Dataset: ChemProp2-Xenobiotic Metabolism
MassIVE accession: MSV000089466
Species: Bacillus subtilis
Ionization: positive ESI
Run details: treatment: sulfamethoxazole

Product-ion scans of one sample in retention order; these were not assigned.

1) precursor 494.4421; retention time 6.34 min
57.0706|11
74.0971|100
220.9725|4
303.3225|4

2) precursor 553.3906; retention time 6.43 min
74.0970|18
136.8637|4
303.3269|13
313.1812|100
553.3897|16

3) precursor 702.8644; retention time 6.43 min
89.0601|5
90.9772|72
129.9879|8
133.0856|6
158.9643|60
173.1373|3
226.9270|7
226.9516|100
303.3255|6
304.9699|4
362.9249|4
363.3612|3
437.4514|3
541.8268|4

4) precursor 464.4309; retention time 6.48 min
55.8236|4
57.0706|11
74.0971|100
75.3703|5
91.8510|5
101.6798|6
208.6617|6
220.3146|19
262.6051|7
401.5375|6

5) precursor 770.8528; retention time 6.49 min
57.9645|4
74.0969|6
80.9487|4
90.9772|70
96.0649|4
129.9876|7
133.1748|4
158.9643|64
188.2441|4
226.9272|5
226.9518|100
255.9896|4
265.9625|5
362.9268|12

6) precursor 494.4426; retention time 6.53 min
57.0706|12
74.0971|100
210.9717|4
303.3368|14
350.4129|5

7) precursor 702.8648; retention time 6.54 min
59.0498|8
80.9483|5
89.0600|5
90.9772|65
129.9874|9
158.9641|61
226.9514|100
265.9633|3
294.9385|3
331.0585|3
362.9236|5
400.4446|2
494.1113|3
525.2017|3

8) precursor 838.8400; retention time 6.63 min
59.0498|9
74.0969|10
90.9772|48
120.1581|4
129.9873|9
158.9641|51
166.8592|4
185.1288|4
226.9270|6
226.9517|100
294.9376|4
303.3052|5
303.3395|9
337.8199|4
362.9249|17

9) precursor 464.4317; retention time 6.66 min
57.0706|9
74.0971|100
119.0442|6
218.2651|10

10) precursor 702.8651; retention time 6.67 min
59.0497|9
83.9682|2
89.0601|4
90.9772|71
129.9876|5
158.9642|62
226.9515|100
303.3181|3
362.9261|5
460.4610|2
497.4372|2
578.8624|3
636.4604|3
681.0606|2

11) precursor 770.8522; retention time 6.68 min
90.9772|58
122.0084|3
129.9877|5
158.9641|57
205.8394|3
226.9515|100
294.9398|4
303.3364|5
320.9566|3
362.9256|11
444.6653|3
494.5570|4
703.5372|3

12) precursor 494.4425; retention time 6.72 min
51.0764|4
57.0707|11
74.0971|100
140.1634|5
168.8128|5
219.2565|8
219.2790|21
303.3354|6
309.2313|5
339.7961|5

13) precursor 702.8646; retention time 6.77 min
89.0603|5
90.9773|71
129.9876|4
158.9643|63
226.9517|100
294.9379|3
303.3162|3
362.9267|6

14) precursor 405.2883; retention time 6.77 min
74.0971|100
80.9482|7
82.9455|16
90.9770|9
166.1735|7
168.1047|5
185.1595|11
353.9765|6

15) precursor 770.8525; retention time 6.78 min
59.0501|2
90.9772|77
121.0336|3
129.9881|6
158.9641|63
223.1786|2
226.9516|100
294.9395|3
362.9254|7
572.5419|3
609.8418|3
770.8452|3

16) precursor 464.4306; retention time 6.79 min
57.0706|10
74.0971|100
109.9194|5
217.8488|10
217.8746|28
241.1950|6
298.8856|5
303.3181|9
407.4421|5

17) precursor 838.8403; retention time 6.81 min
74.0968|4
90.9772|51
129.9876|3
158.9642|52
226.9517|100
265.9624|4
290.1359|3
294.9400|6
362.9266|17
367.1231|3
430.9119|4
491.2288|3
583.3620|3
728.7235|3

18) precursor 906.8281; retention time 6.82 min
68.0063|3
72.9163|3
90.9771|46
129.9872|6
158.9643|43
217.8848|16
226.9517|100
265.9620|4
294.9385|4
303.3426|4
362.9256|17
430.9142|8
811.8050|3

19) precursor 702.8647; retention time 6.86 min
89.0603|4
90.9772|75
129.9881|3
158.9642|60
226.9516|100
294.9390|4
303.3209|3
362.9235|6
481.5585|2

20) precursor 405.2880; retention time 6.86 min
64.9781|5
74.0971|100
80.9480|7
82.9456|13
86.9593|5
237.9985|5
299.1977|6
394.4258|6

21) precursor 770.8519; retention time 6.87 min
80.9482|3
90.9772|71
129.9873|3
158.9643|56
226.9515|100
294.9398|3
362.9264|9
508.5298|2

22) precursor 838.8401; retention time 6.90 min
74.0968|2
90.9772|43
129.9876|3
158.9643|51
163.8357|2
221.0143|3
221.0397|4
226.9516|100
265.9601|3
294.9375|5
362.9260|16
407.8378|2
430.9111|4

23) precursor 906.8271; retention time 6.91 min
72.0248|2
75.0684|3
90.9772|36
129.9880|4
158.9641|42
217.8978|16
226.9517|100
265.9636|4
294.9391|5
303.3292|5
304.9737|3
362.9271|16
406.2881|3
430.9161|4
511.3604|3
516.5024|3
871.2294|3

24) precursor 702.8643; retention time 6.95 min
89.0603|2
90.9772|66
129.9877|3
158.9642|58
226.9516|100
362.9255|3

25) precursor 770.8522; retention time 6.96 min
90.9772|64
129.9876|5
158.9642|57
226.9516|100
226.9743|2
294.9387|6
303.3199|3
362.9262|11

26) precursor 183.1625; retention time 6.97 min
57.0706|11
74.0971|100
113.9642|7
131.9746|6
159.9681|2

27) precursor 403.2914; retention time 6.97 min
62.9822|5
74.0971|100
80.9485|15
82.9455|10
90.9771|10
117.1446|3
123.0888|3
129.9872|5
130.9919|3
147.1848|4
179.8188|3
183.1619|6
185.1603|5
303.3169|6
303.3561|4

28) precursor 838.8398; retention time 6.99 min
90.9772|44
129.9873|4
158.9643|44
226.9518|100
265.9628|3
294.9393|7
362.9262|16
430.9120|6

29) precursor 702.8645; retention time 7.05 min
90.9772|64
129.9882|3
158.9642|61
226.9516|100
294.9394|3
303.3176|3
362.9259|5

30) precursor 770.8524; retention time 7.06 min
90.9772|55
129.9872|3
158.9642|55
226.9516|100
294.9384|3
303.3130|4
362.9267|10

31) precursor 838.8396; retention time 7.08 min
90.9772|47
129.9873|2
158.9642|50
223.9543|2
226.9516|100
294.9371|4
362.9268|20
430.9142|8

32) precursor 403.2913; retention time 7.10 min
62.9825|3
74.0971|100
80.9485|20
82.9455|13
90.9772|8
104.8817|3
129.9880|5
130.9909|6
175.2178|3
183.1628|8
185.1589|3
227.9965|3
230.8816|3
272.2288|3
303.3189|8
303.3546|4
383.8907|3

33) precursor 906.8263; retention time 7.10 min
66.0287|3
74.0968|4
90.9772|47
111.9561|2
129.9875|5
158.9641|54
226.9515|100
265.9615|3
294.9383|6
297.3277|2
362.9258|24
430.9140|9
498.1826|3
515.2165|2
790.3427|2

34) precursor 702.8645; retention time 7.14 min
90.9772|74
129.9874|3
158.9642|65
226.9516|100
294.9394|3
362.9264|6

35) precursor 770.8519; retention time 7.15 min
90.9772|58
129.9875|2
158.9643|55
226.9517|100
294.9390|3
362.9266|8
430.9139|2

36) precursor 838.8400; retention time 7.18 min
59.0499|2
90.9772|47
129.9879|2
158.9642|53
226.9516|100
294.9388|5
362.9265|18
430.9153|6

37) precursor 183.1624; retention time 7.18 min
57.0706|9
72.9377|5
74.0971|100
89.1194|3
113.9643|13
131.9745|6
159.9699|5

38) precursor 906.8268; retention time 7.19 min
74.0972|3
90.9772|43
92.9647|2
129.9877|4
158.9642|51
216.9245|2
221.0164|3
221.0372|4
226.9517|100
294.9390|5
362.9264|20
401.6616|2
430.9134|7
763.4266|2

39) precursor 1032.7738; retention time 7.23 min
80.9482|19
90.9772|39
97.1174|4
158.9642|42
161.8971|6
216.9234|59
226.9270|6
226.9516|100
303.3161|8
352.8983|27
362.9278|10
364.6754|5
420.8830|23
430.9158|9
632.4756|5

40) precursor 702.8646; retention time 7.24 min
90.9772|77
158.9642|67
226.9515|100
294.9379|3
362.9243|6

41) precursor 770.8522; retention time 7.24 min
90.9772|61
129.9877|3
158.9643|52
226.9517|100
294.9384|4
303.3192|5
362.9279|11

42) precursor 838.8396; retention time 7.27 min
90.9772|50
129.9877|2
158.9643|52
223.9563|2
226.9516|100
294.9385|6
362.9260|18
430.9122|6

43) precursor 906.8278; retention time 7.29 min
74.0974|2
90.9771|42
129.9883|3
158.9642|49
221.0338|5
226.9516|100
294.9393|6
362.9266|24
430.9140|9

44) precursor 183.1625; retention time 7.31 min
57.0705|11
72.9378|6
74.0971|100
83.0856|3
90.9484|4
113.9642|17
131.9745|6
141.9582|3
159.9692|5

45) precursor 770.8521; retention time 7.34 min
90.9772|59
129.9875|3
158.9641|52
226.9515|100
294.9385|3
303.3289|5
362.9265|11

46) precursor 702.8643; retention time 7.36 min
59.0497|2
90.9772|68
158.9642|61
226.9515|100
294.9365|2
362.9260|6

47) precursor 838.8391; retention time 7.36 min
90.9772|49
129.9875|3
158.9642|51
223.9661|3
226.9516|100
294.9388|6
362.9269|20
430.9120|5

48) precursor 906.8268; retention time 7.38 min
74.0971|3
90.9772|48
129.9875|3
158.9641|48
222.1426|3
222.1635|3
226.9515|100
294.9387|5
362.8795|2
362.9263|21
430.9119|7

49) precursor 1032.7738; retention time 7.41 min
80.9484|22
90.9773|41
112.0751|5
112.8585|5
158.9642|38
216.9228|57
226.9517|100
226.9765|8
345.9389|5
352.8976|30
362.9277|11
420.8863|25
488.8780|8
641.1502|6
688.0919|5

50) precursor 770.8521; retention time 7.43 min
90.9772|62
158.9642|54
226.9516|100
294.9384|4
303.3220|5
362.9268|10
430.9122|2

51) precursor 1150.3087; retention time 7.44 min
80.9486|7
90.9772|26
91.0576|19
129.9876|21
158.9639|25
167.0555|15
169.1277|7
197.9744|8
216.9230|10
225.0411|45
226.9513|53
239.0955|11
243.0700|19
265.9626|31
299.0610|67
362.9261|10
369.4458|8
401.9373|9
469.9248|11
1150.3021|100
